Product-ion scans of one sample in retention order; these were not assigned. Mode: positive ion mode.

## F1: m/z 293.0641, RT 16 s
84.0825/17%;
96.9243/10%;
110.0731/9%;
112.1133/7%;
112.8972/16%;
114.8941/16%;
138.0537/10%;
142.9492/10%;
164.9301/100%;
178.0211/7%;
179.0896/9%;
180.0743/10%;
180.9050/36%;
195.0679/6%;
196.8783/37%;
198.8764/6%;
203.0548/14%;
209.1283/6%

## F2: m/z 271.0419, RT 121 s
112.9917/17%;
131.0023/100%;
137.0841/5%;
149.0125/40%;
167.0240/15%;
177.0065/26%;
185.1297/6%;
195.0169/14%;
261.0579/5%

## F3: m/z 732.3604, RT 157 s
110.0718/41%;
126.0553/7%;
167.0936/9%;
224.1148/8%;
244.1299/9%;
390.2122/19%;
390.7148/7%;
438.7379/15%;
439.2402/8%;
463.2052/71%;
464.2072/17%;
487.2637/34%;
487.7668/17%;
491.2001/72%;
492.2020/19%;
588.2515/8%;
682.3634/8%;
732.3595/100%

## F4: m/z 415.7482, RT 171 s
70.0660/14%;
86.0970/5%;
110.0716/4%;
116.0717/4%;
129.1029/4%;
197.1038/26%;
198.1074/3%;
199.1414/5%;
213.1251/16%;
214.1299/55%;
215.1333/6%;
247.1657/7%;
261.1635/7%;
299.2194/28%;
300.2223/5%;
311.1840/4%;
327.2146/100%;
328.2171/21%

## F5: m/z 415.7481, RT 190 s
70.0657/19%;
86.0979/4%;
126.0554/3%;
172.1080/4%;
197.1041/27%;
199.1419/4%;
213.1255/14%;
214.1299/57%;
215.1328/6%;
216.1253/3%;
247.1663/6%;
261.1631/5%;
299.2198/30%;
300.2227/5%;
311.1837/6%;
327.2142/100%;
328.2175/20%;
396.2728/4%

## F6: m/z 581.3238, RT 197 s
70.0660/14%;
195.1131/8%;
197.1037/11%;
213.1387/9%;
214.1304/15%;
247.1663/11%;
261.1636/34%;
279.1339/100%;
280.1374/17%;
295.6916/7%;
299.2183/8%;
309.6899/34%;
310.1912/16%;
327.2147/31%;
358.2163/13%;
424.2670/8%;
529.3119/6%;
544.2747/7%

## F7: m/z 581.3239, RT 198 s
70.0657/12%;
195.1137/9%;
197.1040/11%;
213.1388/10%;
214.1306/15%;
247.1666/12%;
261.1642/38%;
279.1341/100%;
280.1375/16%;
295.6925/7%;
299.2205/7%;
309.6898/34%;
310.1907/16%;
327.2143/33%;
358.2162/14%;
424.2669/8%;
529.3132/7%;
544.2767/6%

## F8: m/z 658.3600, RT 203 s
70.0663/10%;
195.1129/10%;
233.1324/8%;
279.1336/100%;
280.1371/17%;
324.2041/14%;
330.1841/12%;
338.2003/37%;
338.7023/15%;
368.2029/18%;
372.7307/8%;
386.7265/43%;
387.2286/20%;
435.2531/21%;
435.7542/11%;
453.2939/9%;
481.2880/11%;
544.2758/15%

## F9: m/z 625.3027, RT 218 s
136.0754/7%;
155.0808/4%;
211.1452/3%;
279.1334/12%;
310.2111/4%;
336.1549/3%;
393.9711/3%;
477.9895/6%;
540.0048/12%;
558.0135/3%;
622.0273/100%;
623.0306/26%

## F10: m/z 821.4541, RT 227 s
120.0814/5%;
195.1131/8%;
213.1238/16%;
310.1763/42%;
311.1793/6%;
318.1823/4%;
407.2289/48%;
408.2332/11%;
415.2330/5%;
484.2909/4%;
504.2806/100%;
505.2839/30%;
506.2862/4%;
512.2868/8%;
609.3383/6%;
651.3497/9%;
652.3496/4%;
821.4540/12%

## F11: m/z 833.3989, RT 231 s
70.0658/7%;
136.0758/8%;
199.1083/6%;
227.1029/13%;
229.1548/100%;
230.1578/11%;
244.1294/8%;
278.1140/6%;
339.2033/6%;
355.1615/35%;
356.1634/7%;
389.1823/7%;
446.2022/5%;
551.2806/5%;
566.2802/5%;
583.3065/22%;
584.3088/6%;
779.4299/6%

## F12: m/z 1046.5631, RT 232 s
120.0809/5%;
415.2305/5%;
438.2358/22%;
439.2376/6%;
512.2847/10%;
535.2867/52%;
536.2894/16%;
609.3367/13%;
614.3275/6%;
632.3387/45%;
633.3398/12%;
729.3919/100%;
730.3931/37%;
731.3970/10%;
876.4570/12%;
877.4611/6%;
931.5013/7%;
1046.5651/76%

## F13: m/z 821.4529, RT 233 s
120.0810/4%;
195.1130/8%;
213.1236/15%;
310.1758/39%;
311.1795/7%;
318.1803/4%;
407.2283/46%;
408.2315/11%;
415.2334/5%;
484.2913/4%;
504.2802/100%;
505.2831/31%;
506.2862/5%;
512.2846/8%;
609.3373/5%;
651.3483/10%;
652.3506/4%;
821.4527/12%

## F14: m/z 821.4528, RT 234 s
120.0811/6%;
195.1127/9%;
213.1233/16%;
310.1763/46%;
311.1792/9%;
318.1805/5%;
407.2280/52%;
408.2318/12%;
415.2335/5%;
484.2901/4%;
504.2805/100%;
505.2841/29%;
506.2855/5%;
512.2864/8%;
609.3390/6%;
651.3476/9%;
652.3524/4%;
821.4540/11%

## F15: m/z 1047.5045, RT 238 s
136.0757/7%;
147.0757/9%;
226.1183/43%;
244.1290/54%;
245.1310/7%;
279.1337/100%;
280.1374/18%;
355.1614/15%;
389.1811/20%;
446.2022/6%;
487.2161/6%;
504.2458/43%;
505.2489/13%;
667.3049/9%;
728.3600/7%;
729.3671/7%;
862.4042/16%;
863.4070/7%

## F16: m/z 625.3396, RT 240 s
120.0809/4%;
195.1135/4%;
338.1992/4%;
386.7252/4%;
475.9904/4%;
477.9896/5%;
540.0047/13%;
558.0161/5%;
622.0273/100%;
623.0304/27%

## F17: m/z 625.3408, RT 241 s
120.0812/4%;
393.9672/4%;
475.9941/4%;
477.9869/5%;
540.0049/16%;
558.0141/4%;
622.0273/100%;
623.0312/30%

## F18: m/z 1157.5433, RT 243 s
136.0755/5%;
198.1242/5%;
226.1188/51%;
227.1221/6%;
279.1337/100%;
280.1376/17%;
355.1600/8%;
389.1814/12%;
487.2182/5%;
504.2445/60%;
505.2478/19%;
667.3088/12%;
728.3582/8%;
877.4437/8%;
886.3717/11%;
1082.4878/19%;
1083.4976/13%;
1084.4987/5%

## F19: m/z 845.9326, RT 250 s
70.0664/23%;
120.0814/24%;
129.1044/18%;
195.1124/23%;
279.1346/29%;
376.1869/100%;
377.1897/25%;
415.7109/32%;
464.2394/91%;
464.7404/63%;
473.2387/89%;
474.2435/41%;
512.7651/43%;
570.2894/53%;
667.3457/31%;
830.4173/60%;
831.4168/44%;
843.4348/18%

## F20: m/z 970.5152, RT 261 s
195.1137/14%;
217.1344/22%;
279.1346/21%;
302.1486/21%;
323.1729/30%;
376.1863/100%;
400.2133/14%;
473.2385/77%;
474.2466/35%;
475.2409/15%;
503.7782/17%;
570.2897/40%;
571.2908/17%;
667.3464/50%;
668.3459/16%;
702.3617/19%;
861.4462/54%;
862.4435/19%

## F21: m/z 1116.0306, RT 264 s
86.0971/18%;
217.1365/40%;
279.1311/18%;
376.1845/46%;
473.2390/69%;
474.2445/22%;
570.2885/57%;
571.2896/27%;
661.3597/16%;
667.3412/87%;
668.3459/43%;
669.3481/15%;
764.3953/20%;
861.4455/100%;
862.4479/81%;
863.4524/16%;
1024.5383/17%;
1096.0410/17%

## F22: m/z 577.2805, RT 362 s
142.9390/25%;
311.1263/100%;
312.1300/13%;
313.1232/4%;
329.1352/7%

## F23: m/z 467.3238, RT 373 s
135.0025/4%;
266.2838/4%;
267.2921/4%;
284.2881/4%;
299.2592/4%;
308.2946/18%;
311.2598/22%;
326.3044/100%;
327.3088/26%;
328.3114/6%;
364.2798/4%;
375.1005/6%;
393.1060/4%;
394.1174/4%

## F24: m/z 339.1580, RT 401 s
95.0851/4%;
109.0749/8%;
110.0833/4%;
121.0998/7%;
140.9150/5%;
142.9391/100%;
160.9456/4%;
163.1473/4%;
296.2950/16%;
297.2300/5%;
319.3126/22%;
320.3130/5%;
339.1578/60%

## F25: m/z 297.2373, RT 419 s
79.0554/3%;
101.0159/3%;
110.0619/3%;
114.0255/8%;
127.0297/5%;
135.1160/3%;
136.9310/7%;
147.1157/5%;
151.1108/4%;
165.1258/3%;
184.0757/4%;
192.9585/4%;
198.9682/3%;
228.9778/3%;
250.2552/4%;
278.2477/18%;
279.2545/3%;
297.2354/100%

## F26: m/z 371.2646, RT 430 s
86.0978/4%;
95.0870/3%;
104.1069/4%;
118.9230/4%;
148.0988/10%;
162.9472/6%;
180.9566/11%;
198.9740/6%;
216.9792/3%;
264.2665/8%;
265.2744/3%;
268.2635/8%;
324.3266/100%;
325.3277/22%;
362.2715/3%;
369.2904/10%;
369.3827/15%;
371.2672/4%

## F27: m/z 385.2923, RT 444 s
81.0717/4%;
184.0738/4%;
280.3040/9%;
282.3141/7%;
292.2995/37%;
293.2963/7%;
310.3113/38%;
311.3158/7%;
325.3323/4%;
328.3233/11%;
352.3224/4%;
353.3197/4%;
370.3303/6%;
383.3408/18%;
385.2914/100%

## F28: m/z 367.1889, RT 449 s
142.9389/100%;
162.9482/4%;
184.0763/5%;
264.2751/7%;
321.3292/4%;
324.3306/7%;
325.3275/4%;
349.2666/12%;
350.2675/4%;
351.2803/8%;
367.1899/73%

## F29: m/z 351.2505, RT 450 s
79.0541/5%;
86.0974/13%;
112.1029/5%;
124.9999/12%;
149.1338/4%;
166.0614/4%;
184.0740/100%;
230.1430/4%;
236.2378/9%;
264.2697/81%;
265.2687/6%;
333.2939/5%;
349.2715/17%;
349.3580/25%

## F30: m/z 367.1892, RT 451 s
142.9387/100%;
160.9501/4%;
184.0734/9%;
264.2679/7%;
324.3250/7%;
349.2723/7%;
351.2877/4%;
367.1879/63%

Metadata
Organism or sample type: Homo sapiens
Instrument: maXis
Time: time point 1
Treatment: before tooth brushing
Extract: methanol
Material: saliva
Study: SEED - Saliva Metabolomics
Keywords: SEED, Saliva
Accession: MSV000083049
